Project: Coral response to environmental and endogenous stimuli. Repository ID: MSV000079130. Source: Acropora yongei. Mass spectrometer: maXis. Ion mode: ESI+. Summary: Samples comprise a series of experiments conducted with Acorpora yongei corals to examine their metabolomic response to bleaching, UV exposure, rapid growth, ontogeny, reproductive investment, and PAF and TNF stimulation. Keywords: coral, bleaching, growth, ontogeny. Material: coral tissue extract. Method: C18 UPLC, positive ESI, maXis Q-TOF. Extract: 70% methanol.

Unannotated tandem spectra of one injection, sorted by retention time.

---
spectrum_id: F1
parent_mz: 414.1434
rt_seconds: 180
Mz: [95.083,120.085,129.100,132.080,137.064,149.109,153.018,162.029,162.087,163.092,184.073,184.106,186.077,187.109,223.113,253.101,276.106,283.687]
abundance: [11.5,12.3,24.7,11.7,12.7,13.1,11.5,12.9,11.7,12.1,100.0,11.7,14.5,12.7,15.5,12.9,12.1,15.1]

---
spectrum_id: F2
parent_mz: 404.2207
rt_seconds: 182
Mz: [104.107,105.113,110.069,127.111,130.061,132.105,156.113,178.108,188.075,195.942,229.098,252.943,307.996,332.125,337.718,356.094,360.369,374.154]
abundance: [100.0,23.7,22.7,21.1,28.6,37.8,21.4,44.7,21.4,20.4,25.0,23.7,28.0,20.4,21.1,21.4,23.0,22.7]

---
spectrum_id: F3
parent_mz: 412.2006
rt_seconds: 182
Mz: [109.101,120.083,125.000,129.097,136.075,160.074,184.072,196.101,229.137,268.983,280.065,284.106,301.185,314.674,336.935,357.217,361.995,390.180]
abundance: [14.0,14.0,17.2,15.0,13.5,15.7,100.0,16.7,25.7,17.7,14.2,16.2,17.7,14.2,15.9,15.2,16.7,15.0]

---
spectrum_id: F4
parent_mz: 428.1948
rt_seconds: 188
Mz: [121.084,124.997,129.056,137.087,143.122,148.066,154.046,179.904,184.073,185.080,189.054,245.139,263.909,277.941,303.888,317.133,346.204,352.165]
abundance: [12.2,19.4,12.9,13.5,12.9,13.1,12.4,13.1,100.0,21.0,12.6,17.4,15.1,13.5,12.2,16.0,13.1,11.7]

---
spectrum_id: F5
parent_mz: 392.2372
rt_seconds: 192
Mz: [117.110,127.033,127.082,174.803,184.106,272.172,285.692,305.683,312.902,314.078,320.716,326.696,343.724,349.199,359.120,362.185,362.719,383.199]
abundance: [78.2,79.5,96.2,91.0,78.2,87.2,84.6,77.0,96.2,91.0,100.0,92.3,83.3,84.6,98.8,79.5,79.5,78.2]

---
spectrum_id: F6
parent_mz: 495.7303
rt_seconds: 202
Mz: [120.079,158.967,159.090,180.044,192.065,225.094,243.110,317.903,318.887,348.196,386.213,386.737,387.217,443.897,467.894,480.292,487.234,495.737]
abundance: [18.4,18.4,100.0,18.7,21.0,18.9,19.8,20.4,18.1,30.0,44.9,22.7,18.9,21.3,18.1,19.2,30.9,28.0]

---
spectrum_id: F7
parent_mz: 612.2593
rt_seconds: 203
Mz: [120.077,130.104,132.100,219.072,233.119,244.127,245.127,246.137,295.154,341.106,358.246,377.142,409.914,464.260,495.882,500.199,605.343,605.769]
abundance: [67.1,94.3,100.0,90.0,90.0,67.1,74.3,98.6,70.0,85.7,65.7,71.4,74.3,68.6,70.0,91.4,94.3,67.1]

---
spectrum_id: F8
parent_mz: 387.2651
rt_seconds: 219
Mz: [120.088,178.119,185.039,205.130,206.131,213.072,213.115,223.139,235.120,241.086,250.146,258.922,267.924,288.153,290.095,290.957,323.971,349.143]
abundance: [5.7,25.2,4.3,100.0,19.4,5.1,4.5,8.3,4.9,6.3,4.6,5.9,4.3,4.2,4.3,5.7,5.2,4.2]

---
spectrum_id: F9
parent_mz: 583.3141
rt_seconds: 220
Mz: [172.106,174.942,258.093,258.149,335.134,354.245,390.225,436.065,438.912,453.826,455.251,455.748,456.258,490.762,491.773,505.057,567.198,575.297]
abundance: [100.0,38.4,34.0,30.1,37.9,30.1,59.1,38.9,32.0,30.1,31.5,27.6,32.0,60.1,30.1,30.5,51.2,66.0]

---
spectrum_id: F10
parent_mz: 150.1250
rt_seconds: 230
Mz: [92.059,93.066,104.008,106.064,107.083,115.049,117.060,118.062,120.081,121.085,122.017,123.096,124.076,134.096,135.105,136.107,148.110,150.128]
abundance: [6.7,6.5,5.1,6.2,7.9,5.5,7.0,10.3,27.9,7.0,7.2,5.3,6.0,68.3,100.0,38.1,9.1,17.6]

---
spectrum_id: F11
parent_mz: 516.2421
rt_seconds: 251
Mz: [101.058,127.033,128.042,129.048,144.059,192.062,194.106,196.060,213.054,227.100,237.108,283.028,330.140,371.674,397.229,442.222,443.235,472.265]
abundance: [63.8,55.2,54.3,59.1,55.2,55.2,53.4,77.2,58.1,53.4,67.6,58.1,62.9,51.4,56.2,100.0,53.4,84.8]

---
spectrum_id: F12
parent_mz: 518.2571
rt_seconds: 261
Mz: [133.985,139.033,154.048,185.039,186.053,202.062,210.110,272.136,293.144,317.161,329.778,382.108,386.220,396.067,401.097,411.253,434.102,453.974]
abundance: [38.7,35.9,38.0,37.3,40.9,100.0,37.3,47.2,39.4,41.6,38.7,36.6,35.9,45.8,41.6,40.1,39.4,38.0]
